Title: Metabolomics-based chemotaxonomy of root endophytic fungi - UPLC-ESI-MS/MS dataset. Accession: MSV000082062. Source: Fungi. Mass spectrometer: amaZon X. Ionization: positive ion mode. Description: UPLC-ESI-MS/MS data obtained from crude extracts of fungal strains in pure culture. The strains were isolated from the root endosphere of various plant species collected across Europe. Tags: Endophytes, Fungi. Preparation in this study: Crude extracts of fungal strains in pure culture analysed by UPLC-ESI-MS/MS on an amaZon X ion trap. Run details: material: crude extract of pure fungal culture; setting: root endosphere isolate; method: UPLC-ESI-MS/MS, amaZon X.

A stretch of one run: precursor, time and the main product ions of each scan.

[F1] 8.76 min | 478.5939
240.1010 / 13
241.0613 / 2
460.2816 / 100
461.2770 / 29
462.2809 / 5

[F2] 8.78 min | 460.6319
162.9995 / 8
190.9632 / 2
194.0778 / 11
203.1629 / 5
209.0999 / 23
210.0177 / 3
240.1170 / 100
241.0932 / 13
414.2617 / 9
415.1874 / 11
424.2397 / 2
432.2450 / 9
441.2858 / 4
442.2893 / 4
443.2343 / 3
444.2266 / 4

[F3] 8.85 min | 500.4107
216.1042 / 25
217.0836 / 3
262.0772 / 12
263.0385 / 3
277.1601 / 100
278.1669 / 23
279.1612 / 42
280.1772 / 8
290.2235 / 3
428.2062 / 15
429.2890 / 3
481.2470 / 2
482.2291 / 17
483.3126 / 7

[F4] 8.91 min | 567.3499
513.0892 / 6
514.1117 / 4
531.0765 / 79
532.0835 / 36
533.1407 / 5
548.1263 / 5
549.0793 / 100
550.0818 / 31
551.0911 / 5

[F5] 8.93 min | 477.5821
194.1092 / 12
209.0752 / 2
240.0797 / 22
241.1404 / 3
362.2523 / 3
406.1853 / 2
430.2998 / 27
431.2629 / 8
448.2957 / 18
449.3181 / 10
458.2587 / 32
459.2533 / 8
460.2708 / 100
461.2859 / 17

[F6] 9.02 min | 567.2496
257.0858 / 3
441.1360 / 3
442.0704 / 3
513.1349 / 5
514.1100 / 4
531.1088 / 49
532.0966 / 19
533.0656 / 3
537.0736 / 6
547.1510 / 7
548.1307 / 6
549.1110 / 100
550.0850 / 31

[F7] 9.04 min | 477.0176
194.0886 / 5
209.0654 / 4
240.1194 / 29
371.1977 / 4
430.3078 / 9
431.3446 / 4
432.2956 / 3
448.2843 / 4
458.2807 / 12
459.3055 / 3
460.2519 / 100

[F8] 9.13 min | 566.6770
441.0635 / 2
529.0687 / 3
531.0772 / 19
532.0703 / 6
547.0806 / 100
548.0682 / 35
549.0601 / 28
550.0900 / 6

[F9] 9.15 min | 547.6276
243.0810 / 3
252.0226 / 3
304.8320 / 2
314.9869 / 2
363.1063 / 2
431.0557 / 99
432.0518 / 34
433.0092 / 6
455.0456 / 11
455.9807 / 7
457.0546 / 6
459.0402 / 3
473.0548 / 3
483.2117 / 3
484.0159 / 3
485.2159 / 3
487.2052 / 7
489.0756 / 7
490.1006 / 2
506.1173 / 2
511.0578 / 3
514.5607 / 3
515.0747 / 100
516.0286 / 26
517.0451 / 8
529.0827 / 13
530.1163 / 7
531.0889 / 13

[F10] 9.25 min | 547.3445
455.1019 / 3
485.0776 / 2
487.1076 / 100
488.1022 / 36
489.0832 / 8
497.0788 / 15
498.1049 / 7
514.0919 / 3
515.0892 / 2
529.0927 / 87
530.0405 / 24
531.0584 / 5

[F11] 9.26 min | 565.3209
217.0557 / 3
245.0655 / 4
315.0972 / 8
443.0700 / 3
463.2183 / 11
477.1078 / 3
485.1581 / 4
487.1131 / 3
489.1337 / 20
503.1202 / 51
505.1210 / 5
509.1523 / 3
513.0847 / 14
520.0739 / 3
521.1069 / 16
527.1122 / 5
528.0864 / 6
529.1210 / 7
530.0919 / 3
531.0845 / 73
534.5166 / 3
536.0060 / 7
545.1075 / 27
546.1201 / 26
547.1217 / 85
548.0829 / 24
549.0825 / 100
557.0466 / 4

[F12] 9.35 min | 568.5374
489.1362 / 3
497.0790 / 6
503.1116 / 10
505.1822 / 2
513.0662 / 4
521.0903 / 4
522.0212 / 3
523.0941 / 3
531.0883 / 59
532.0983 / 20
533.1573 / 3
534.0920 / 3
549.0939 / 100
550.0679 / 38
551.0704 / 16
552.0681 / 3

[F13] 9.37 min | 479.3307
194.1625 / 2
240.0833 / 7
353.1885 / 18
354.0420 / 3
354.2542 / 3
371.1686 / 87
372.1912 / 15
378.8620 / 2
435.1059 / 3
449.9908 / 2
459.7281 / 3
460.2777 / 100
461.2935 / 33
462.1839 / 4
462.3699 / 4
468.0954 / 3

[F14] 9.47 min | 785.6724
254.0799 / 7
367.1493 / 4
381.1880 / 8
498.1742 / 3
516.2334 / 4
517.2311 / 2
569.2368 / 5
587.2593 / 29
588.2336 / 10
630.1982 / 3
658.2560 / 72
659.2820 / 20
660.2853 / 4
672.3771 / 3
714.3469 / 3
715.3848 / 2
729.3873 / 3
757.4195 / 100
758.3647 / 44
759.3957 / 10

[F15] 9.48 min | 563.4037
273.0319 / 2
293.0188 / 2
311.0155 / 2
339.1149 / 3
379.0996 / 5
472.2015 / 3
499.1142 / 8
500.0937 / 4
509.0448 / 23
510.1367 / 5
516.2411 / 4
518.1506 / 5
518.2883 / 2
519.1402 / 4
520.2277 / 5
525.6783 / 2
527.0686 / 51
528.0478 / 13
529.0683 / 9
531.1078 / 4
532.1157 / 2
544.2355 / 2
545.0563 / 100
545.7709 / 2
546.0586 / 29
547.0842 / 28

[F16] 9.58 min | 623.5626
223.1110 / 4
241.1408 / 3
346.7406 / 3
351.0867 / 7
352.1337 / 3
369.1026 / 42
405.0909 / 5
423.1863 / 100
424.1397 / 15
428.1469 / 3
441.1698 / 17
462.2343 / 6
463.3107 / 6
477.2326 / 48
478.2621 / 7
495.2102 / 48
496.0482 / 5
496.3455 / 3
507.0865 / 6
547.8750 / 2
551.1564 / 90
552.2107 / 24
553.1865 / 4
569.2114 / 77
570.2490 / 13
571.2657 / 6
586.1344 / 4
604.3036 / 2

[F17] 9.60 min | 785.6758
254.0923 / 7
367.2157 / 4
381.2082 / 9
498.2301 / 2
516.2568 / 4
517.2174 / 3
569.2577 / 6
570.2175 / 3
587.2139 / 27
588.2094 / 13
589.2467 / 2
604.3070 / 3
630.1870 / 3
658.2795 / 84
659.2563 / 31
660.2187 / 5
672.2685 / 2
714.3836 / 6
715.2604 / 3
729.4061 / 2
741.3651 / 2
757.4009 / 100
758.3740 / 44
759.3698 / 12

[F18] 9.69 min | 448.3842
177.0448 / 3
208.0743 / 13
223.0249 / 9
224.0013 / 2
254.0698 / 100
255.0451 / 12
402.2573 / 6
403.2501 / 2
420.2967 / 4
430.2129 / 3

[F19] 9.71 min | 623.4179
291.2093 / 24
323.3097 / 23
369.1614 / 32
423.1949 / 100
424.1752 / 23
476.2717 / 24
477.1169 / 29
488.1480 / 38
495.2106 / 32
497.1933 / 32
512.2137 / 61
513.1846 / 34
514.1670 / 25
523.0298 / 73
551.1077 / 59
558.8417 / 22
561.0895 / 32
569.1246 / 85
576.0211 / 27
576.9780 / 45
578.9746 / 25
581.1074 / 24
591.9996 / 34
604.2449 / 74
604.9801 / 82
605.3172 / 39
606.0139 / 35
606.8276 / 39

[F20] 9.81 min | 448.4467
208.1016 / 17
209.0811 / 2
223.0499 / 8
254.0833 / 100
255.0663 / 16
335.1585 / 4
338.0685 / 7
350.1060 / 5
402.2076 / 6
403.1863 / 5
420.0904 / 3
429.3318 / 3
430.2085 / 5
431.2602 / 6

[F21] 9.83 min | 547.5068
229.0859 / 2
299.1853 / 3
338.1061 / 9
349.0878 / 4
350.1390 / 4
393.1628 / 3
423.0566 / 4
441.0555 / 2
449.1628 / 6
459.0866 / 3
485.0092 / 3
487.1088 / 55
488.1345 / 23
489.1012 / 4
497.0890 / 5
498.1231 / 4
501.0748 / 5
502.0914 / 2
519.1107 / 14
520.0979 / 3
528.1810 / 6
529.0834 / 100
530.0524 / 37
531.0854 / 11

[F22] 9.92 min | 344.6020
102.0789 / 51
103.0983 / 2
120.1350 / 100
121.1505 / 5
244.9841 / 4
256.2719 / 2
265.0534 / 3
269.2996 / 2
286.0528 / 2
291.0842 / 3
300.3179 / 80
301.3181 / 21
304.2578 / 2
326.3031 / 5
327.1393 / 3
341.3657 / 2

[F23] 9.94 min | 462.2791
149.0695 / 3
177.0157 / 8
181.0443 / 5
194.0878 / 22
195.0474 / 4
205.1577 / 3
223.0024 / 47
224.0159 / 3
240.0546 / 100
241.0305 / 11
378.2144 / 2
416.3111 / 13
417.2949 / 6
444.2261 / 4

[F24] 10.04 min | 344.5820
120.1337 / 30
123.0952 / 4
162.9279 / 3
172.9527 / 2
192.9905 / 3
235.9235 / 7
244.9310 / 20
255.0485 / 3
255.2391 / 4
256.9873 / 3
262.3264 / 2
263.9240 / 3
266.2215 / 100
282.2348 / 4
284.3217 / 29
285.1991 / 8
299.0853 / 5
300.0217 / 3
301.0101 / 4
307.2097 / 6
314.2660 / 6
321.7738 / 4
325.1523 / 8
326.2770 / 36
327.1104 / 6
328.3990 / 3
333.1794 / 5
342.7751 / 5

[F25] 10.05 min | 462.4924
177.0555 / 12
181.0438 / 5
194.0391 / 21
195.0260 / 5
205.1885 / 3
223.0479 / 39
224.0088 / 4
240.0578 / 100
241.0327 / 13
255.0591 / 2
305.1417 / 9
349.1702 / 5
350.0820 / 2
392.1475 / 2
416.2160 / 11
417.3713 / 6
425.1920 / 3
426.2659 / 2
432.0394 / 11
433.0557 / 2
444.1706 / 9
445.1662 / 3
453.8158 / 3

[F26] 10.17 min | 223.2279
109.1467 / 15
119.0863 / 7
122.0486 / 10
137.1157 / 12
147.1674 / 15
154.8961 / 6
165.1156 / 5
168.9098 / 11
176.9837 / 9
178.1158 / 11
179.1411 / 19
181.1057 / 31
182.9906 / 10
204.0531 / 14
205.0355 / 100
207.0295 / 8

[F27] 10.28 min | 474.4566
177.0344 / 7
203.1997 / 3
208.0583 / 22
209.1506 / 2
221.1844 / 2
223.0266 / 14
254.0682 / 100
255.0857 / 12
406.2647 / 2
428.2545 / 5
446.3235 / 2
456.2278 / 4

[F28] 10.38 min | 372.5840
116.1575 / 81
252.2912 / 2
264.2714 / 3
282.2671 / 49
283.2663 / 13
300.2725 / 100
301.2814 / 23
336.2690 / 4
337.1554 / 4
338.9904 / 2
354.3373 / 41
355.3773 / 5

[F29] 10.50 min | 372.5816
116.1228 / 82
117.1476 / 6
265.1996 / 6
266.2823 / 2
282.2614 / 42
283.2616 / 39
284.2051 / 9
299.9098 / 3
300.2798 / 100
301.2165 / 22
310.2791 / 4
335.2330 / 7
336.2912 / 12
337.2564 / 4
342.0197 / 4
347.7512 / 4
350.1166 / 2
353.2610 / 9
354.2726 / 39
355.0139 / 10
355.2860 / 9
356.0124 / 15

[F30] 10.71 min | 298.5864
124.1458 / 3
163.2094 / 5
183.1183 / 67
184.0843 / 8
186.0276 / 24
238.8920 / 2
241.0840 / 6
254.2078 / 2
260.8349 / 17
261.1926 / 13
262.2092 / 5
263.2094 / 14
270.2457 / 9
278.3481 / 13
278.8710 / 6
279.1577 / 100
280.1620 / 24
281.0078 / 2

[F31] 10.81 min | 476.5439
176.9919 / 6
208.0995 / 12
223.0486 / 12
254.0998 / 100
255.0681 / 11
256.1168 / 2
430.3785 / 3
431.2973 / 2
431.4738 / 2
448.2776 / 2

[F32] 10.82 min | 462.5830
163.0690 / 10
167.0545 / 3
194.1194 / 10
209.0606 / 17
210.0675 / 3
240.1214 / 100
241.1245 / 14
416.3220 / 9
417.2909 / 3
434.2556 / 5
444.2999 / 5

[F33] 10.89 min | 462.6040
163.0892 / 6
167.0573 / 3
194.0829 / 11
209.0477 / 17
210.0360 / 2
240.0878 / 100
241.0682 / 8
416.3192 / 7
417.3064 / 2
434.3170 / 6
444.2290 / 3

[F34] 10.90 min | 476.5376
177.0293 / 5
208.0876 / 16
209.0518 / 3
223.0113 / 11
254.0583 / 100
255.0344 / 14
430.3187 / 4
431.2947 / 2
448.3442 / 3
458.2292 / 3

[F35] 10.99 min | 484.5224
139.0593 / 2
165.1037 / 4
196.0779 / 4
216.0571 / 100
217.0469 / 12
219.1498 / 2
230.1774 / 5
262.0770 / 34
263.1125 / 13
264.1409 / 15
265.1444 / 3
283.1289 / 4
315.1108 / 3
353.0984 / 4
355.3433 / 2
359.2373 / 3
385.0497 / 2
416.2309 / 24
417.2388 / 3
425.3132 / 3
439.2309 / 2
450.2938 / 3
465.3279 / 13
465.8878 / 2
466.3385 / 18
467.2938 / 8
481.7134 / 2
482.3210 / 2

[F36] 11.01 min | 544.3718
173.0738 / 3
175.0887 / 8
176.1312 / 3
189.0241 / 3
215.0595 / 4
225.1809 / 5
239.1644 / 3
251.1294 / 4
269.0880 / 6
269.2399 / 3
305.3066 / 3
375.2990 / 4
377.2830 / 100
378.2857 / 24
385.3772 / 3
393.2034 / 12
394.3514 / 4
411.2607 / 29
412.2679 / 5
436.7093 / 3
463.2402 / 16
464.2213 / 5
465.1760 / 4
475.3034 / 3
502.2518 / 3
510.3325 / 3
511.0866 / 3
526.2942 / 10

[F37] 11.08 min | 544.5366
157.1528 / 3
175.0877 / 12
187.2068 / 3
211.2222 / 3
225.0559 / 3
241.1477 / 3
252.1611 / 3
269.1847 / 4
365.2067 / 5
367.2215 / 3
377.3211 / 100
378.3215 / 31
393.3547 / 18
394.2386 / 4
411.3152 / 23
412.2783 / 5
462.3977 / 6
463.2594 / 43
464.2777 / 6
465.2273 / 11
466.2329 / 4
481.0974 / 3
500.2093 / 10
510.2626 / 6
525.2167 / 6
526.2007 / 7
527.3358 / 6
528.3928 / 4

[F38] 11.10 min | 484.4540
165.0909 / 5
196.0880 / 4
216.0585 / 57
217.0938 / 20
247.0962 / 4
259.9915 / 4
262.0767 / 29
263.0706 / 8
264.1668 / 22
284.0530 / 4
288.9002 / 5
353.1426 / 3
372.3415 / 100
373.3480 / 26
416.2352 / 17
417.2885 / 5
420.1395 / 4
425.1523 / 4
438.0325 / 5
440.3321 / 6
456.2653 / 6
464.2052 / 4
464.4423 / 3
465.3411 / 58
466.3392 / 31
467.0353 / 5
467.3483 / 8
468.3579 / 10

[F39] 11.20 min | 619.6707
265.0883 / 2
437.2091 / 2
455.3020 / 2
456.3209 / 2
462.2236 / 4
499.3387 / 100
500.3495 / 29
501.4636 / 4
515.4124 / 4
539.3131 / 11

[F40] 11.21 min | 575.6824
296.3342 / 13
302.1022 / 19
326.1110 / 24
340.3041 / 17
349.0643 / 12
365.0531 / 14
378.9593 / 12
389.1638 / 12
393.1191 / 17
412.2534 / 24
414.2925 / 12
423.9979 / 13
455.3664 / 100
462.3262 / 73
463.1891 / 44
464.9592 / 12
495.2401 / 81
500.2401 / 13
513.2566 / 17
514.2089 / 16
517.3129 / 14
517.8605 / 13
541.4005 / 30
551.7012 / 14
557.0325 / 22
557.4536 / 13
558.2520 / 16
571.7201 / 15

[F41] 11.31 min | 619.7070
306.1224 / 9
431.2424 / 4
462.2369 / 100
463.1647 / 17
485.3400 / 6
499.3018 / 30
499.4175 / 6
500.4664 / 5
511.1551 / 5
518.8454 / 6
555.9902 / 11
557.8285 / 6
559.0313 / 8
561.9232 / 6
573.1895 / 5
575.3196 / 8
575.8975 / 4
577.0222 / 6
578.2203 / 5
578.6926 / 6
590.2111 / 6
599.0587 / 6
599.7342 / 5
600.3752 / 7
601.2430 / 14
602.1747 / 5
603.4032 / 9
609.8655 / 5

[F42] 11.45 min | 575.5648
227.0533 / 21
305.1154 / 21
373.1616 / 22
384.9920 / 13
393.0905 / 18
396.1779 / 15
437.0844 / 17
449.7094 / 30
455.2768 / 15
456.3655 / 18
461.1976 / 27
469.2095 / 17
475.0109 / 14
487.3969 / 20
490.1490 / 17
513.3997 / 18
530.1157 / 15
531.3979 / 100
545.9532 / 21
546.3400 / 14
554.4055 / 14
555.8918 / 23
556.4412 / 56
557.2675 / 18
557.6524 / 13
558.2920 / 70
565.0538 / 13
565.6157 / 21

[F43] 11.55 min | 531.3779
320.2719 / 3
337.0540 / 3
341.3659 / 2
349.1548 / 22
354.1157 / 2
369.3969 / 3
383.3342 / 3
398.0248 / 3
403.0843 / 2
416.1183 / 2
419.0134 / 3
433.2060 / 3
439.2744 / 3
439.7119 / 3
455.0049 / 4
462.2316 / 3
484.3970 / 4
488.1028 / 2
497.3451 / 5
500.2196 / 2
501.2718 / 3
511.3380 / 51
512.3339 / 100
513.3376 / 18
514.0811 / 7
514.4529 / 3
515.5089 / 4
520.4594 / 2

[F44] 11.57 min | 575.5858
264.1048 / 10
336.1784 / 9
337.2020 / 10
340.2956 / 9
354.0218 / 7
393.1658 / 100
394.1977 / 8
395.2718 / 9
461.1685 / 10
474.6535 / 8
475.9574 / 9
504.0540 / 11
513.3269 / 10
526.1474 / 8
527.5553 / 7
529.3571 / 8
529.7438 / 7
530.0963 / 21
531.2507 / 8
533.9132 / 7
541.1423 / 8
547.2443 / 8
550.7087 / 9
554.1802 / 15
556.3398 / 25
557.2378 / 27
559.3952 / 7
565.9131 / 8

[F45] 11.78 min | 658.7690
221.0872 / 3
272.1099 / 2
283.1677 / 3
309.1606 / 7
315.1769 / 11
353.1609 / 6
371.1743 / 4
459.2433 / 21
460.1961 / 7
461.2292 / 2
465.3594 / 3
491.1726 / 2
508.8658 / 2
509.2597 / 4
553.2914 / 3
554.3765 / 3
597.4307 / 2
598.0554 / 3
641.3588 / 100
642.4457 / 19

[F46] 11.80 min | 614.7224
177.1052 / 2
221.0663 / 4
271.1263 / 5
309.1966 / 2
314.6906 / 2
315.0814 / 8
327.1654 / 2
415.2252 / 24
416.2255 / 2
465.3751 / 2
509.3947 / 5
553.3684 / 3
596.4795 / 3
597.3577 / 100
598.3157 / 18

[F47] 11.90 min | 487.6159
199.0838 / 32
305.2083 / 15
306.1782 / 21
441.3920 / 6
441.9591 / 44
443.2718 / 39
465.7092 / 100
468.0794 / 10
469.3657 / 27
470.2007 / 31

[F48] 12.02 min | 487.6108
189.0338 / 12
190.1045 / 6
217.0625 / 8
231.1203 / 12
232.0970 / 16
262.1295 / 71
263.0898 / 76
264.0653 / 14
295.3174 / 7
305.1321 / 11
315.1527 / 21
375.1818 / 7
377.2113 / 9
417.2489 / 8
439.3025 / 11
440.3758 / 5
441.1671 / 9
444.1540 / 7
445.2252 / 12
446.0321 / 6
456.3277 / 9
457.3559 / 100
458.3439 / 35
466.7339 / 7
467.4130 / 17
468.3296 / 10
469.2252 / 14
470.3353 / 8

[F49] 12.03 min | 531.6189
173.0373 / 4
223.1100 / 4
301.9946 / 4
338.9904 / 3
345.1434 / 4
349.1641 / 12
373.2243 / 4
430.1155 / 4
434.1187 / 3
444.2104 / 9
444.9600 / 5
446.2981 / 4
449.0990 / 12
451.1898 / 7
462.3424 / 3
476.9795 / 3
486.1497 / 6
487.3156 / 11
489.2233 / 4
508.4876 / 3
508.7423 / 3
511.3321 / 17
512.3123 / 100
513.3568 / 30
514.3109 / 9
515.2822 / 5
522.0571 / 4
522.7719 / 3

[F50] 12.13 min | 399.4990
141.0687 / 30
186.0532 / 24
212.1498 / 36
213.2407 / 25
217.1372 / 28
239.1469 / 25
253.1262 / 22
257.2268 / 38
290.1408 / 22
295.1015 / 29
300.1469 / 23
307.1374 / 21
308.1032 / 100
311.1538 / 23
332.1499 / 44
335.1294 / 20
339.3011 / 49
350.3582 / 21
353.2528 / 23
355.1398 / 54
357.0865 / 23
365.0724 / 21
369.6646 / 21
376.8342 / 20
379.2332 / 41
380.1900 / 30
381.1330 / 55
381.3434 / 23

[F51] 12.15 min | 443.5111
165.1053 / 8
186.1821 / 65
199.1135 / 10
208.9997 / 9
218.1384 / 19
264.1320 / 100
300.2626 / 28
301.2830 / 11
308.1902 / 11
310.1053 / 34
311.0431 / 8
315.2312 / 10
343.1370 / 10
348.1917 / 17
373.1437 / 9
376.2947 / 10
396.1584 / 8
398.2482 / 11
399.1731 / 10
407.2429 / 19
412.8371 / 15
413.3090 / 8
416.2841 / 34
423.2897 / 13
424.3179 / 21
424.8141 / 10
425.2486 / 37
426.2694 / 30
